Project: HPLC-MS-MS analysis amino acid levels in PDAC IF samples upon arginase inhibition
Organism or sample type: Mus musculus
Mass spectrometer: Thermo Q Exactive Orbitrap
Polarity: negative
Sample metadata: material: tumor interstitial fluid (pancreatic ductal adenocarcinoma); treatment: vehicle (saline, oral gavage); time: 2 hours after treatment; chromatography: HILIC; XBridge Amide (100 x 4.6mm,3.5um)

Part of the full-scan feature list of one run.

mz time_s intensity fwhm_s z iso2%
224.763 368 1.3e5 14 - -
138.876 368 1.2e5 12 - -
211.827 368 1.1e5 20 - -
215.825 368 1.0e5 20 - -
152.851 368 9.0e4 10 - -
220.767 368 7.4e4 13 - -
216.954 368 7.1e4 13 - -
269.009 368 7.1e4 9 - -
178.894 368 5.2e4 12 - -
186.114 368 4.7e4 24 - -
176.896 368 4.4e4 10 - -
254.922 368 4.4e4 10 - -
257.733 368 4.1e4 9 - -
140.873 368 3.5e4 10 - -
284.980 368 3.0e4 7 - -
186.950 368 3.0e4 9 - -
204.067 369 4.1e5 12 1 -
169.850 369 3.0e5 14 - -
167.852 369 2.2e5 14 - -
285.207 369 2.2e5 10 - -
222.765 369 1.6e5 12 - -
266.741 369 1.6e5 16 - -
111.051 369 1.4e5 13 - -
136.878 369 1.2e5 13 - -
182.825 369 1.1e5 7 - -
154.849 369 1.0e5 13 - -
319.005 369 7.3e4 7 - -
255.965 369 7.0e4 14 - -
226.956 369 6.7e4 9 - -
160.922 369 5.5e4 13 - -
198.799 369 5.4e4 7 - -
264.742 369 5.4e4 16 - -
254.920 369 5.4e4 12 - -
228.954 369 5.2e4 16 - -
162.920 369 4.6e4 10 - -
254.947 369 4.3e4 10 - -
279.946 369 4.3e4 10 - -
281.944 369 3.9e4 14 - -
163.897 369 3.5e4 7 - -
200.797 369 3.5e4 6 - -
213.826 371 1.7e5 19 - -
254.882 371 1.5e5 12 - -
269.962 371 1.4e5 10 - -
295.192 371 1.4e5 12 - -
271.960 371 1.2e5 13 - -
286.066 371 1.0e5 7 - -
171.848 371 1.0e5 13 - -
288.064 371 1.0e5 9 - -
329.137 371 9.2e4 9 - -
78.917 371 7.9e4 12 - -
253.967 371 7.0e4 12 - -
80.920 371 6.7e4 7 - -
285.111 371 6.4e4 7 - -
140.987 371 6.0e4 14 - -
141.012 371 5.8e4 46 - -
78.922 371 5.4e4 9 - -
275.055 371 4.5e4 7 - -
159.939 371 3.6e4 16 - -
226.761 371 3.5e4 9 - -
119.039 371 2.7e4 29 - -
191.108 371 2.5e4 17 - -
330.862 371 2.4e4 6 - -
270.946 372 6.5e5 13 1 101
166.051 372 5.8e5 11 1 -
173.118 372 1.1e5 13 - -
218.952 372 7.8e4 12 - -
174.056 372 7.6e4 10 - -
130.066 372 5.8e4 6 - -
236.093 372 5.3e4 9 - -
174.907 372 4.8e4 12 - -
149.995 373 3.7e5 10 - -
266.161 373 2.6e5 9 - -
178.815 373 2.4e5 19 - -
176.817 373 1.5e5 13 - -
142.917 373 9.9e4 7 - -
140.919 373 9.9e4 6 - -
242.117 373 9.7e4 10 - -
239.033 373 9.5e4 7 - -
277.184 373 8.8e4 19 - -
119.947 373 5.7e4 11 - -
115.015 373 5.2e4 9 - -
181.087 373 4.8e4 10 - -
176.905 373 4.4e4 13 - -
138.056 373 3.9e4 27 - -
468.305 373 3.5e4 6 - -
141.062 373 3.0e4 16 - -
244.113 373 3.0e4 7 - -
102.031 373 2.4e4 6 - -
157.044 373 2.2e4 14 - -
126.905 375 6.4e5 7 - -
136.892 375 6.0e5 4 - -
202.109 375 4.6e5 7 - -
283.192 375 4.5e5 7 1 -
165.019 375 2.7e5 6 - -
135.895 375 1.9e5 4 - -
487.148 375 1.6e5 7 - -
449.155 375 1.3e5 6 - -
365.247 375 1.3e5 7 - -
285.182 375 1.1e5 6 - -
180.813 375 1.0e5 19 - -
437.228 375 1.0e5 9 - -
343.213 375 9.7e4 7 - -
128.018 375 9.1e4 8 - -
439.225 375 9.1e4 9 - -
291.200 375 8.5e4 10 - -
96.970 375 7.6e4 7 - -
169.834 375 7.2e4 6 - -
263.059 375 7.2e4 11 - -
303.127 375 6.1e4 7 - -
156.984 375 6.0e4 29 - -
213.784 375 5.9e4 6 - -
314.727 375 5.3e4 7 - -
105.960 375 4.6e4 27 - -
189.113 375 4.3e4 6 - -
300.921 375 4.2e4 16 - -
391.978 375 3.4e4 7 - -
159.992 375 3.0e4 30 - -
415.307 375 2.7e4 14 - -
171.028 375 2.6e4 7 - -
369.229 376 7.8e5 7 1 -
119.017 376 6.5e5 62 - -
405.205 376 3.7e5 6 - -
281.176 376 1.6e5 7 - -
216.110 376 1.3e5 7 - -
269.176 376 1.1e5 11 - -
311.186 376 8.6e4 8 - -
214.145 376 8.4e4 8 - -
203.129 376 8.2e4 7 - -
138.094 376 6.6e4 57 - -
193.051 376 6.5e4 9 - -
120.017 376 3.9e4 51 - -
121.014 376 2.9e4 11 - -
140.972 376 2.6e4 34 - -
132.868 378 3.1e5 29 - -
245.093 378 1.5e5 9 - -
241.031 378 1.3e5 17 - -
234.976 378 1.3e5 43 - -
271.191 378 1.2e5 9 - -
185.082 378 1.1e5 10 - -
157.051 378 1.1e5 19 - -
293.176 378 9.6e4 9 - -
136.863 378 9.2e4 26 - -
141.013 378 8.1e4 10 - -
112.999 378 5.8e4 13 - -
138.988 378 5.7e4 13 - -
184.062 378 5.4e4 7 - -
201.113 378 5.3e4 14 - -
313.120 378 4.5e4 6 - -
142.015 378 3.4e4 52 - -
325.185 378 3.3e4 16 - -
185.046 378 3.0e4 13 - -
180.042 378 2.9e4 26 - -
156.938 378 2.2e4 27 - -
114.056 379 6.1e5 47 - -
192.067 379 3.8e5 9 1 -
127.040 379 3.3e5 13 - -
100.004 379 2.3e5 21 - -
290.063 379 2.2e5 9 - -
298.070 379 7.0e4 7 - -
317.099 379 6.9e4 11 - -
276.106 379 6.8e4 6 - -
210.018 379 6.6e4 10 - -
337.070 379 6.5e4 6 - -
156.984 379 6.0e4 7 - -
83.051 379 5.2e4 26 - -
171.029 379 4.9e4 7 - -
242.007 379 4.3e4 11 - -
218.999 379 2.9e4 46 - -
162.077 379 2.9e4 7 - -
236.005 381 8.7e5 29 1 -
173.005 381 3.8e5 13 - -
218.006 381 3.0e5 46 1 -
135.971 381 2.9e5 35 - -
163.040 381 2.8e5 9 - -
219.015 381 2.2e5 13 - -
112.986 381 2.1e5 43 - -
183.007 381 1.7e5 13 - -
250.982 381 1.2e5 12 - -
225.028 381 1.1e5 12 - -
174.041 381 1.0e5 14 - -
220.996 381 8.9e4 47 - -
323.089 381 8.7e4 6 - -
383.003 381 5.9e4 6 - -
253.145 381 5.8e4 9 - -
61.020 381 5.7e4 32 - -
171.874 381 5.6e4 30 - -
374.993 381 5.4e4 17 - -
185.004 381 5.4e4 14 - -
202.987 381 5.3e4 42 - -
203.104 381 5.3e4 6 - -
241.012 381 4.8e4 13 - -
146.986 381 4.6e4 13 - -
257.042 381 4.5e4 25 - -
129.031 381 3.5e4 11 - -
141.024 381 3.2e4 11 - -
309.102 381 2.9e4 6 - -
165.056 382 2.2e5 11 - -
175.001 382 1.4e5 17 - -
315.084 382 1.2e5 7 - -
255.091 382 8.9e4 9 - -
117.051 382 8.5e4 6 - -
180.034 382 5.6e4 6 - -
267.160 382 5.2e4 11 - -
208.876 382 4.5e4 6 - -
189.004 382 4.5e4 27 - -
208.970 382 3.7e4 9 - -
144.997 382 3.2e4 6 - -
83.025 383 8.2e5 14 - -
72.993 383 4.7e5 14 - -
149.028 383 4.3e5 9 - -
154.045 383 3.0e5 9 - -
184.098 383 7.6e4 9 - -
169.027 383 6.2e4 6 - -
160.044 383 5.3e4 7 - -
89.044 383 4.9e4 89 - -
208.002 385 4.1e5 12 1 33
71.050 385 3.7e5 9 - -
261.134 385 3.2e5 7 - -
122.976 385 2.8e5 16 - -
137.036 385 2.4e5 9 - -
208.994 385 1.7e5 24 - -
407.281 385 1.5e5 10 - -
305.088 385 1.5e5 10 - -
117.997 385 9.1e4 9 - -
156.997 385 8.4e4 17 - -
103.004 385 5.4e4 9 - -
352.945 385 4.7e4 25 - -
220.065 385 4.7e4 6 - -
252.979 385 4.6e4 12 - -
60.020 385 4.5e4 10 - -
209.934 385 4.1e4 14 - -
191.115 385 3.8e4 6 - -
172.958 386 5.1e5 10 - -
208.935 386 4.3e5 19 - -
125.900 386 4.1e5 33 - -
174.023 386 2.9e5 9 - -
293.055 386 2.1e5 7 - -
467.302 386 2.1e5 7 1 -
161.082 386 1.7e5 13 - -
143.071 386 1.5e5 26 - -
159.066 386 1.5e5 10 - -
309.171 386 1.4e5 7 - -
232.925 386 1.3e5 9 - -
377.114 386 1.1e5 7 - -
196.995 386 9.9e4 13 - -
260.041 386 8.8e4 12 - -
130.033 386 8.6e4 7 - -
142.992 386 8.5e4 14 - -
346.115 386 8.0e4 9 - -
286.912 386 7.7e4 13 - -
232.979 386 7.6e4 10 - -
132.954 386 7.5e4 19 - -
84.009 386 6.7e4 27 - -
176.843 386 6.4e4 10 - -
345.094 386 6.1e4 6 - -
336.971 386 5.9e4 29 - -
412.958 386 4.6e4 30 - -
119.046 386 4.6e4 10 - -
99.045 386 4.2e4 17 - -
178.843 386 4.1e4 7 - -
168.914 386 3.4e4 20 - -
188.020 386 3.3e4 9 - -
184.010 386 3.0e4 39 - -
90.019 388 6.9e5 9 - -
158.082 388 5.9e5 10 1 -
125.024 388 4.7e5 9 - -
352.068 388 4.6e5 9 1 -
309.083 388 4.5e5 10 1 -
74.025 388 3.5e5 195 - -
134.061 388 2.2e5 7 - -
203.093 388 2.2e5 9 - -
208.996 388 2.0e5 33 - -
144.967 388 1.8e5 9 - -
160.941 388 1.4e5 9 - -
257.176 388 1.4e5 12 - -
225.044 388 1.3e5 9 - -
184.986 388 1.2e5 14 - -
308.099 388 1.1e5 12 - -
260.974 388 9.8e4 6 - -
257.078 388 8.6e4 7 - -
208.972 388 7.9e4 14 - -
197.007 388 7.6e4 7 - -
208.904 388 5.9e4 34 - -
146.964 388 5.8e4 7 - -
127.004 388 5.2e4 35 - -
115.077 388 5.0e4 7 - -
260.054 388 4.4e4 6 - -
92.975 388 4.4e4 9 - -
200.129 388 4.2e4 7 - -
169.875 388 4.0e4 26 - -
180.840 388 3.3e4 7 - -
110.036 388 2.6e4 7 - -
133.051 389 7.7e5 10 - -
370.078 389 2.1e5 9 - -
169.012 389 1.4e5 14 - -
143.005 389 1.3e5 27 - -
87.005 389 1.3e5 10 - -
60.018 389 9.6e4 12 - -
244.998 389 9.1e4 9 - -
143.003 389 8.4e4 29 - -
151.985 389 8.2e4 9 - -
160.040 389 8.1e4 10 - -
86.979 389 7.9e4 9 - -
188.093 389 7.0e4 10 - -
112.004 389 6.9e4 13 - -
199.062 389 5.8e4 6 - -
154.948 389 4.5e4 10 - -
140.036 389 3.5e4 19 - -
127.077 389 3.5e4 27 - -
257.239 389 3.3e4 17 - -
264.035 391 1.3e5 12 - -
177.023 391 8.0e4 10 - -
229.003 391 7.4e4 17 - -
156.030 391 6.8e4 30 - -
197.032 391 5.5e4 7 - -
104.018 391 4.0e4 6 - -
167.035 391 3.8e4 7 - -
119.025 391 3.3e4 87 - -
136.040 391 2.5e4 14 - -
211.986 392 5.4e5 29 1 -
124.988 392 4.3e5 20 - -
87.045 392 1.3e5 14 - -
127.897 392 1.3e5 34 - -
89.022 392 1.2e5 26 - -
172.025 392 1.1e5 23 - -
282.046 392 8.2e4 10 - -
210.973 392 7.0e4 33 - -
210.975 392 6.2e4 22 - -
288.036 392 5.8e4 7 - -
249.088 392 5.4e4 7 - -
307.067 392 5.2e4 9 - -
218.031 392 4.0e4 9 - -
140.983 392 3.2e4 24 - -
352.990 392 3.0e4 9 - -
247.004 392 2.7e4 12 - -
365.037 393 3.8e5 12 1 -
200.020 393 2.4e5 19 - -
124.040 393 1.6e5 198 - -
122.086 393 1.5e5 59 - -
251.041 393 1.4e5 14 - -
199.012 393 6.5e4 22 - -
227.120 393 6.0e4 24 - -
154.015 393 4.9e4 29 - -
291.036 393 4.9e4 10 - -
325.078 393 4.7e4 9 - -
116.026 393 4.6e4 88 - -
91.051 393 4.2e4 92 - -
277.217 393 3.5e4 16 - -
227.033 393 3.3e4 17 - -
381.079 393 3.2e4 9 - -
99.012 393 3.0e4 9 - -
162.041 393 2.0e4 13 - -
347.026 395 7.5e5 14 1 -
254.015 395 6.6e5 23 1 -
102.020 395 4.1e5 17 - -
190.054 395 3.8e5 12 - -
364.053 395 2.8e5 13 1 33
83.014 395 2.7e5 17 - -
235.997 395 1.7e5 12 - -
383.047 395 1.5e5 10 - -
196.986 395 1.4e5 13 - -
137.025 395 1.3e5 27 - -
270.986 395 1.1e5 12 - -
382.063 395 9.8e4 9 - -
235.974 395 8.3e4 52 - -
364.071 395 7.9e4 12 - -
255.012 395 7.6e4 13 - -
181.012 395 6.0e4 13 - -
148.044 395 5.8e4 49 - -
237.994 395 5.5e4 13 - -
235.035 395 4.3e4 76 - -
315.181 395 4.0e4 9 - -
209.098 395 2.9e4 16 - -
157.994 396 4.9e5 24 1 -
114.936 396 3.2e5 30 - -
116.935 396 1.7e5 27 - -
204.101 396 1.6e5 9 - -
112.012 396 1.4e5 19 - -
250.057 396 9.9e4 16 - -
175.025 396 9.7e4 17 - -
130.015 396 9.1e4 19 - -
226.981 396 7.9e4 10 - -
118.015 396 6.1e4 14 - -
382.082 396 5.7e4 9 - -
209.002 396 5.5e4 20 - -
255.160 396 5.4e4 16 - -
355.067 396 5.4e4 10 - -
173.015 396 5.0e4 27 - -
227.092 396 4.9e4 26 - -
94.030 396 4.5e4 30 - -
209.070 396 4.2e4 17 - -
138.988 396 3.7e4 11 - -
181.051 398 1.8e5 12 - -
348.040 398 1.1e5 22 - -
202.026 398 8.3e4 23 - -
141.022 398 8.3e4 17 - -
148.062 398 5.3e4 19 - -
374.993 398 4.9e4 16 - -
141.062 398 4.8e4 20 - -
373.078 398 3.6e4 9 - -
